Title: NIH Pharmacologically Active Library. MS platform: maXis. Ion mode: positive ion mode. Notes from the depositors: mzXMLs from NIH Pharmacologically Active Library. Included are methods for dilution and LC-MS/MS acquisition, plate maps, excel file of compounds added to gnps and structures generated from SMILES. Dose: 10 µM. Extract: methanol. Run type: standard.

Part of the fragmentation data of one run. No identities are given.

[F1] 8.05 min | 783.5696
415.2704 | 4
414.2667 | 20
413.2639 | 63
395.3008 | 5
394.2997 | 37
393.2953 | 100
369.9424 | 2
309.1320 | 2
301.1376 | 10
281.1641 | 4
246.2877 | 2
189.0133 | 6
171.0070 | 8
57.9054 | 3

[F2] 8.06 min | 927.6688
540.3938 | 3
539.3963 | 10
538.3962 | 33
537.3932 | 100
413.2651 | 8

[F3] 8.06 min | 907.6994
540.3862 | 3
539.3946 | 12
538.3974 | 49
537.3934 | 100
394.3008 | 5
393.2953 | 11

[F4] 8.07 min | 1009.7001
540.4020 | 10
539.3926 | 10
538.4461 | 7
538.3953 | 26
537.3912 | 100
496.2906 | 7
495.2967 | 22
441.2829 | 7
397.8091 | 7
331.8332 | 7
159.9122 | 8
150.8082 | 7
143.0098 | 7
136.0807 | 7

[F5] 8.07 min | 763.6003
692.4448 | 58
677.4323 | 68
579.3540 | 59
539.4025 | 63
537.3920 | 100
401.2146 | 62
393.2940 | 79
356.3037 | 60
279.2857 | 56
250.1698 | 59
249.1550 | 55
244.1618 | 55
181.0756 | 55
152.0574 | 67

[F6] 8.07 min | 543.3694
541.4576 | 50
540.3903 | 67
473.2578 | 40
337.3161 | 37
332.1088 | 49
330.0987 | 49
329.1054 | 100
230.9925 | 45
222.9059 | 39
205.9890 | 37
201.0991 | 39
182.9386 | 61
180.9459 | 74
119.0867 | 38

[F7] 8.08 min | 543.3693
541.4481 | 49
540.3951 | 81
511.1466 | 34
347.2210 | 30
331.1032 | 38
329.1021 | 88
245.0160 | 41
236.9884 | 33
234.9978 | 29
218.9978 | 29
184.9854 | 33
180.9423 | 100
161.9371 | 32
144.9341 | 44

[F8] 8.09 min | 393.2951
393.2956 | 12
285.0428 | 12
241.1541 | 16
240.1660 | 12
228.1244 | 12
202.1223 | 16
189.1587 | 13
167.0271 | 12
156.0917 | 13
151.0331 | 14
150.0267 | 29
149.0212 | 100
121.0249 | 14
118.8586 | 13

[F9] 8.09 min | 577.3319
577.3276 | 46
411.1476 | 49
409.1461 | 38
311.2806 | 40
310.3051 | 33
242.9531 | 63
241.9569 | 50
240.9576 | 100
226.0458 | 29
186.9494 | 31
168.9381 | 46
152.1628 | 29
122.0939 | 34
120.0748 | 31

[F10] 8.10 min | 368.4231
368.4230 | 100
353.2629 | 11
337.9485 | 12
324.2625 | 12
316.2022 | 12
212.1040 | 11
185.1126 | 11
172.1670 | 12
169.9932 | 12
169.0965 | 11
163.1323 | 11
131.0454 | 14
128.9914 | 12
111.0470 | 14

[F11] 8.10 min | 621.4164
621.4206 | 95
618.4612 | 25
581.3433 | 20
580.3296 | 26
579.3349 | 26
578.3391 | 55
577.3318 | 53
409.1421 | 33
242.9565 | 82
240.9585 | 100
222.9473 | 22
186.9488 | 25
170.9379 | 33
168.9358 | 19

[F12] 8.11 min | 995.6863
540.3956 | 2
539.3944 | 10
538.3970 | 35
537.3936 | 100
482.2843 | 3
481.2831 | 6

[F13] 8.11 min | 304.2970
304.2973 | 31
290.1770 | 20
275.1497 | 20
213.2326 | 27
212.2334 | 100
193.2236 | 23
189.0793 | 25
177.1120 | 18
146.0866 | 29
123.0770 | 19
119.0106 | 17
93.0756 | 20
91.0521 | 39
58.9674 | 20

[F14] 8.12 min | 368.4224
368.4233 | 100
366.3826 | 9
327.9936 | 8
290.0719 | 9
268.1198 | 7
256.7193 | 7
249.2387 | 7
225.1490 | 8
192.8475 | 7
191.0798 | 7
161.9574 | 8
149.1360 | 7
149.1165 | 7
111.0428 | 9

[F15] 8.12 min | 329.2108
316.2625 | 50
315.2439 | 91
314.2460 | 100
273.2151 | 54
245.1704 | 60
231.1558 | 71
230.1502 | 80
213.1489 | 55
196.9740 | 54
191.0358 | 56
190.9478 | 50
162.9307 | 77
158.9847 | 70
121.0356 | 58

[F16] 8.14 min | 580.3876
465.2224 | 26
411.1342 | 17
410.1518 | 17
409.1507 | 24
353.0930 | 12
281.1663 | 16
259.0494 | 16
242.9549 | 27
240.9568 | 30
170.9325 | 14
124.0846 | 29
123.0955 | 23
122.0952 | 100
121.0999 | 14

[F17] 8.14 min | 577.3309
577.3281 | 26
535.3997 | 19
466.2200 | 33
465.2134 | 41
410.1428 | 18
409.1504 | 43
354.1000 | 17
353.0926 | 42
281.1651 | 17
259.0483 | 31
242.9573 | 28
240.9587 | 100
170.9341 | 17
122.0939 | 96

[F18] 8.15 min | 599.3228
599.3229 | 100
597.5314 | 2
585.8873 | 1
577.8165 | 2
557.4639 | 2
556.4446 | 2
535.9039 | 1
496.0122 | 2
488.0299 | 2
427.7902 | 2
323.0737 | 2
257.1309 | 1
170.8898 | 1
108.0851 | 2

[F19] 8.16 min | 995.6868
540.3975 | 3
539.3921 | 12
538.3951 | 39
537.3922 | 100
512.2837 | 2
483.3845 | 2
482.2828 | 3
481.2788 | 5
429.4261 | 2
143.0116 | 3

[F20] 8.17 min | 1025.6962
1015.9866 | 4
540.3868 | 4
539.3878 | 16
538.3956 | 62
538.2241 | 4
537.3939 | 100
512.2927 | 9
511.2885 | 24
509.3704 | 4
507.3448 | 4
498.8667 | 4
377.0042 | 4
319.1610 | 4
286.1798 | 5

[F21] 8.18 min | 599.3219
599.3231 | 100
597.5063 | 13
596.3759 | 14
590.8263 | 8
525.4042 | 8
499.3781 | 8
384.3166 | 9
382.8547 | 9
309.1353 | 9
307.1193 | 8
207.1905 | 9
192.1268 | 8
165.1264 | 8
161.1327 | 8

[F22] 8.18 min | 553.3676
551.6264 | 62
551.4186 | 80
551.3426 | 72
550.6205 | 100
356.0782 | 45
315.1697 | 45
314.1776 | 59
313.1730 | 66
229.1900 | 53
211.1486 | 52
178.1068 | 46
177.1597 | 51
139.1534 | 48
138.1362 | 50

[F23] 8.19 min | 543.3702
541.4385 | 51
541.3862 | 45
540.3884 | 100
511.1311 | 28
331.1096 | 35
330.1203 | 31
329.1051 | 60
277.0547 | 27
245.0171 | 31
233.0116 | 41
218.9956 | 31
216.9815 | 33
171.1084 | 29
162.9370 | 34

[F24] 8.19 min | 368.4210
368.4246 | 100
366.1999 | 10
366.1732 | 10
340.1623 | 10
300.1861 | 10
271.0644 | 10
238.1223 | 10
221.1115 | 10
186.1269 | 13
177.0803 | 10
175.1232 | 19
166.9911 | 11
154.0643 | 12
137.1228 | 11

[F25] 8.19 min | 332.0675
330.2773 | 100
330.2353 | 8
329.2963 | 8
316.2517 | 10
315.2511 | 33
314.2444 | 66
314.1582 | 8
305.2038 | 8
301.2375 | 13
300.2294 | 24
285.1235 | 7
244.1711 | 7
230.1517 | 9
121.0352 | 7

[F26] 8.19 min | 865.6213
865.6253 | 100
863.2292 | 30
842.8942 | 32
749.8227 | 25
571.4184 | 25
550.2180 | 30
459.4108 | 27
356.0706 | 28
245.0489 | 27
188.1390 | 25
177.9235 | 25
175.1283 | 24
137.0902 | 25
133.0881 | 25

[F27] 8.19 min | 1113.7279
643.3740 | 11
603.3383 | 14
602.5485 | 10
602.3390 | 27
601.3364 | 100
600.3187 | 40
600.0787 | 10
599.3262 | 55
579.3582 | 10
543.3682 | 10
539.3973 | 10
537.3916 | 39
467.8149 | 13
222.0982 | 11

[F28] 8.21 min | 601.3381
601.3373 | 100
599.3903 | 2
599.3237 | 3
583.3990 | 2
557.4404 | 2
537.3918 | 5
535.2727 | 2
525.2170 | 2
495.2916 | 2
463.6740 | 2
395.1636 | 2
311.3228 | 2
282.1267 | 2
147.1205 | 2

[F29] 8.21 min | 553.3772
551.6286 | 60
551.4064 | 65
551.3574 | 61
550.6266 | 100
361.2649 | 39
314.1770 | 50
313.1758 | 79
297.3237 | 36
273.2447 | 36
255.2289 | 42
245.2234 | 42
216.0969 | 42
201.1611 | 41
95.0077 | 36

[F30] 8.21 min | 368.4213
368.4210 | 100
324.2984 | 13
322.1549 | 9
296.1579 | 12
284.2906 | 9
252.1696 | 9
234.8746 | 11
227.2595 | 9
210.1346 | 9
203.9656 | 10
169.8453 | 9
169.1327 | 10
161.0948 | 9
114.1241 | 10
